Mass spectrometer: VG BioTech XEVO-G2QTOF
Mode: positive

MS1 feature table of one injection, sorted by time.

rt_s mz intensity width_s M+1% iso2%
328 90.506 2.0e2 4 - -
328 797.365 2.2e2 1 - -
328 483.311 1.7e2 4 - -
328 127.037 1.6e2 6 - -
328 209.156 1.6e2 1 - -
328 184.981 1.3e2 1 - -
328 182.958 1.3e2 4 - -
328 806.329 1.2e2 5 - -
328 487.190 2.7e2 4 - -
328 99.081 1.7e2 2 - -
328 467.270 1.3e2 2 - -
328 610.287 1.3e2 4 - -
328 466.260 3.2e2 1 - -
328 251.166 1.1e2 1 - -
329 738.333 1.5e2 4 - -
329 139.989 1.5e2 4 - -
329 173.152 1.1e2 2 - -
329 436.263 1.1e2 1 - -
329 583.223 1.4e2 3 - -
329 122.026 1.2e2 3 - -
329 365.140 2.6e2 2 - -
329 423.295 1.9e2 3 - -
329 285.183 1.9e2 1 - -
329 453.256 1.7e2 2 - -
329 608.275 1.5e2 2 - -
329 784.422 1.2e2 2 - -
330 409.171 2.9e2 4 - -
330 137.094 1.3e2 4 - -
330 267.167 1.3e2 1 - -
330 143.068 2.9e2 3 - -
330 265.189 2.0e2 4 - -
330 569.241 1.4e2 3 - -
330 283.206 2.0e2 3 - -
330 552.232 1.6e2 2 - -
330 283.193 1.4e2 2 - -
330 535.222 1.2e2 2 - -
330 436.255 2.3e2 2 - -
330 123.082 1.3e2 2 - -
331 435.257 2.5e2 3 - -
331 169.983 1.4e2 2 - -
331 471.272 1.4e2 4 - -
331 435.248 3.0e2 3 - -
331 265.186 1.8e2 2 - -
331 593.315 1.4e2 2 - -
331 578.316 1.6e2 3 - -
331 291.194 1.5e2 2 - -
331 123.116 1.5e2 2 - -
332 534.228 2.6e2 1 - -
332 560.287 1.7e2 1 - -
332 111.522 1.6e2 3 - -
332 91.504 1.3e2 3 - -
332 169.122 1.2e2 2 - -
332 223.988 1.2e2 2 - -
332 130.964 2.5e2 1 - -
332 153.127 2.3e2 4 - -
332 171.993 2.1e2 3 - -
332 128.947 1.9e2 1 - -
332 467.235 1.2e2 2 - -
332 143.072 2.0e2 2 - -
332 158.001 2.0e2 3 - -
332 365.144 1.8e2 2 - -
332 154.991 1.5e2 3 - -
332 443.306 1.5e2 1 - -
332 186.962 1.2e2 2 - -
332 148.061 1.5e2 1 - -
332 575.288 1.3e2 1 - -
332 408.265 2.0e2 1 - -
332 184.986 1.6e2 8 - -
332 130.049 1.3e2 6 - -
333 130.968 2.6e2 2 - -
333 739.356 2.3e2 3 - -
333 778.368 2.1e2 1 47 -
333 184.982 1.8e2 2 - -
333 163.038 1.7e2 2 - -
333 569.246 1.6e2 2 - -
333 381.135 1.5e2 1 - -
333 149.928 1.5e2 2 - -
333 451.250 1.2e2 1 - -
333 525.261 2.3e2 2 - -
333 156.989 1.8e2 2 - -
333 139.112 3.0e2 1 - -
333 128.950 2.4e2 10 - -
333 223.985 1.6e2 5 - -
333 556.273 1.5e2 2 - -
333 739.344 2.8e2 4 - -
333 549.226 2.2e2 2 52 -
333 549.198 1.9e2 3 - -
333 157.122 1.8e2 1 - -
334 142.122 1.2e2 10 - -
334 549.216 2.3e2 4 - -
334 171.097 1.6e2 2 - -
334 441.301 1.2e2 3 - -
334 467.248 2.9e2 7 - -
334 525.273 2.1e2 7 - -
334 592.278 1.1e2 2 - -
335 639.198 3.1e2 5 - -
335 397.134 2.7e2 7 - -
335 151.076 2.0e2 4 - -
335 586.231 1.3e2 5 - -
335 548.203 1.1e2 4 - -
336 449.230 3.6e2 4 34 -
336 639.188 3.3e2 6 45 -
336 468.253 1.7e2 5 - -
336 618.273 1.4e2 5 - -
336 1085.492 1.4e2 4 - -
338 124.087 1.4e2 4 - -
338 553.113 1.4e2 5 - -
338 565.200 2.6e2 1 - -
338 585.217 2.2e2 3 - -
338 265.179 1.1e2 2 - -
339 594.238 3.5e2 3 - -
339 574.285 1.9e2 3 - -
339 153.125 1.7e2 5 - -
339 190.957 1.3e2 7 - -
339 423.293 3.4e2 2 34 -
339 405.285 2.7e2 2 - -
339 209.149 1.1e2 2 - -
340 406.208 2.5e2 3 - -
340 127.039 1.6e2 3 - -
340 111.524 1.8e2 3 - -
340 209.156 1.6e2 1 - -
340 187.060 1.2e2 3 - -
340 99.081 1.1e2 9 - -
340 576.297 3.1e2 2 - -
340 125.094 2.8e2 2 - -
340 90.505 2.0e2 4 - -
340 609.157 1.7e2 2 - -
341 594.290 2.8e2 4 - -
341 407.300 1.6e2 2 - -
341 211.133 1.3e2 2 - -
341 139.112 2.3e2 4 - -
341 195.138 1.6e2 1 - -
341 195.992 1.4e2 2 - -
341 171.994 1.3e2 3 - -
341 156.961 1.6e2 1 - -
342 533.221 3.0e2 2 - -
342 186.953 2.1e2 4 - -
342 486.265 1.8e2 2 - -
342 184.984 1.6e2 2 - -
342 173.150 1.2e2 5 - -
342 130.008 1.1e2 2 - -
342 139.988 1.7e2 2 - -
342 157.121 1.6e2 1 - -
342 546.297 1.4e2 1 - -
342 443.313 1.4e2 2 - -
342 128.948 2.1e2 4 - -
342 549.335 1.8e2 2 - -
342 551.237 1.2e2 7 - -
342 486.259 2.0e2 2 - -
342 157.118 1.5e2 3 - -
343 541.221 2.4e2 2 - -
343 163.036 1.3e2 1 - -
343 767.381 3.0e2 4 - -
343 170.084 2.1e2 1 - -
343 602.315 1.8e2 2 - -
343 568.217 1.1e2 2 - -
343 169.977 3.4e2 2 - -
343 546.310 1.7e2 1 - -
343 153.129 1.7e2 5 - -
343 531.198 1.3e2 2 - -
344 365.138 3.0e2 2 - -
344 405.280 3.0e2 3 - -
344 805.350 2.9e2 2 50 -
344 784.418 2.6e2 3 - -
344 703.312 1.1e2 4 - -
344 535.244 3.6e2 3 21 -
344 442.307 3.1e2 3 - -
344 451.245 2.1e2 5 - -
344 707.374 2.3e2 3 - -
344 443.297 1.5e2 2 - -
344 231.050 1.2e2 2 - -
345 433.242 1.8e2 2 - -
345 139.109 1.7e2 6 - -
345 491.353 1.6e2 1 - -
345 576.308 2.6e2 3 - -
345 549.216 2.3e2 1 - -
345 423.293 2.1e2 3 - -
345 223.994 1.7e2 3 - -
345 283.172 1.8e2 1 - -
345 433.227 1.8e2 3 - -
345 805.366 1.1e2 3 - -
347 153.125 1.7e2 8 - -
347 111.519 1.6e2 5 - -
347 239.165 1.6e2 6 - -
347 531.211 1.2e2 5 - -
347 163.039 1.1e2 3 - -
347 211.132 1.8e2 4 - -
347 157.122 1.3e2 4 - -
348 130.965 3.4e2 12 - -
348 184.985 2.3e2 4 - -
348 128.952 2.2e2 6 - -
348 188.955 1.2e2 3 - -
348 102.034 1.4e2 13 - -
348 169.122 1.2e2 3 - -
348 112.517 1.2e2 4 - -
348 609.158 1.3e2 3 - -
348 141.959 1.2e2 4 - -
348 184.982 2.5e2 1 - -
348 158.002 1.6e2 2 - -
349 90.507 2.1e2 2 - -
